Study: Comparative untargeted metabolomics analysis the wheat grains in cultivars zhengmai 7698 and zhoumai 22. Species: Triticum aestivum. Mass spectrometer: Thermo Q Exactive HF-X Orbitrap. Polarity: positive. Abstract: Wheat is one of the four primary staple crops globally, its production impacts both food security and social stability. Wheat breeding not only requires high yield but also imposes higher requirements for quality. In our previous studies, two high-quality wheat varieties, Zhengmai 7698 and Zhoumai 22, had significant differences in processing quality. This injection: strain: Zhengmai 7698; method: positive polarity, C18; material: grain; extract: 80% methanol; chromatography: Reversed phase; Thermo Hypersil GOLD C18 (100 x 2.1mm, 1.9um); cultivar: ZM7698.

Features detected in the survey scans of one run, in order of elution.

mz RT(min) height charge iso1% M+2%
310.344 10.76 8.2e6 - - -
332.175 10.76 7.3e6 - - -
410.310 10.76 3.9e6 - - -
462.251 10.78 4.4e6 - - -
815.527 10.79 1.8e7 1 55 16
333.277 10.79 1.4e7 - - -
659.449 10.79 1.2e7 1 45 -
736.608 10.79 1.0e7 1 48 -
481.386 10.79 7.7e6 1 33 -
201.074 10.79 4.2e6 - - -
441.297 10.79 3.6e6 - - -
902.816 10.79 6.6e6 1 76 -
835.555 10.79 4.0e6 - - -
883.530 10.80 5.6e6 1 43 -
397.347 10.81 2.5e7 1 33 -
625.382 10.81 9.7e6 1 44 -
977.581 10.81 4.9e6 1 62 -
956.666 10.81 3.6e6 - - -
661.464 10.82 2.5e7 1 42 -
495.300 10.82 2.1e7 1 35 -
730.352 10.82 6.0e6 - - -
443.334 10.82 3.7e6 - - -
116.986 10.83 2.3e7 - - -
413.305 10.83 1.1e7 1 30 -
449.302 10.83 7.4e6 1 35 -
805.451 10.83 5.9e6 1 49 -
473.317 10.83 5.7e6 - - -
413.342 10.83 5.2e6 - - -
315.227 10.83 4.3e6 - - -
353.243 10.84 4.8e6 - - -
905.511 10.84 3.4e6 1 50 -
617.475 10.85 9.4e6 1 38 -
657.506 10.86 1.3e7 1 48 15
643.455 10.86 1.3e7 1 37 -
693.454 10.86 6.8e6 1 42 -
994.739 10.86 5.4e6 1 67 -
642.211 10.86 4.7e6 1 52 -
441.373 10.86 4.5e6 - - -
752.602 10.86 4.0e6 1 57 -
451.355 10.86 3.7e6 - - -
833.539 10.86 3.6e6 - - -
407.313 10.87 1.0e7 1 25 -
435.323 10.87 8.5e6 - - -
317.245 10.87 8.4e6 - - -
616.546 10.87 5.8e6 - - -
830.554 10.87 5.8e6 - - -
185.115 10.87 5.5e6 - - -
584.502 10.87 4.8e6 1 41 -
463.355 10.87 4.7e6 - - -
647.166 10.88 1.6e7 1 63 43
683.484 10.88 9.5e6 1 43 -
409.329 10.88 4.0e6 - - -
481.366 10.88 3.5e6 - - -
1208.003 10.89 1.8e7 1 80 38
342.116 10.89 8.8e6 - - -
451.318 10.89 8.5e6 1 35 -
947.694 10.89 5.7e6 1 66 -
608.420 10.89 4.2e6 1 39 -
579.534 10.89 3.8e6 - - -
469.366 10.89 3.5e6 - - -
377.339 10.89 3.4e6 - - -
792.596 10.90 2.5e7 1 46 14
933.714 10.90 1.5e7 1 56 -
910.718 10.90 1.2e7 1 37 -
879.741 10.90 1.0e7 - - -
702.863 10.90 9.0e6 - - -
861.511 10.90 8.5e6 1 54 -
424.897 10.90 5.4e6 - - -
617.120 10.90 4.6e6 1 52 45
492.884 10.90 4.2e6 - - -
465.371 10.90 3.4e6 - - -
430.914 10.91 2.4e7 - - -
671.485 10.91 2.3e7 1 42 11
485.360 10.91 1.1e7 1 30 28
634.876 10.91 9.4e6 - - -
501.355 10.91 7.4e6 1 34 -
457.329 10.91 3.6e6 - - -
669.469 10.92 7.4e6 1 45 -
819.536 10.92 5.1e6 1 51 -
691.510 10.92 4.1e6 1 61 -
909.715 10.93 2.1e7 - - -
566.888 10.93 1.2e7 - - -
951.725 10.93 9.5e6 1 57 -
949.709 10.93 6.6e6 - - -
770.851 10.93 5.7e6 - - -
358.308 10.94 2.3e7 - - -
494.566 10.94 1.3e7 1 35 -
927.725 10.94 6.9e6 1 54 -
1275.926 10.94 6.6e6 1 91 -
602.484 10.94 6.2e6 - - -
1466.011 10.94 4.9e6 1 78 -
1233.006 10.94 4.1e6 - - -
461.435 10.94 3.6e6 - - -
798.607 10.94 3.4e6 - - -
568.427 10.95 1.1e7 - - -
798.562 10.95 1.1e7 1 66 -
336.326 10.95 1.0e7 1 24 -
1125.764 10.95 7.5e6 1 81 -
569.431 10.95 7.0e6 1 34 -
298.310 10.95 5.8e6 - - -
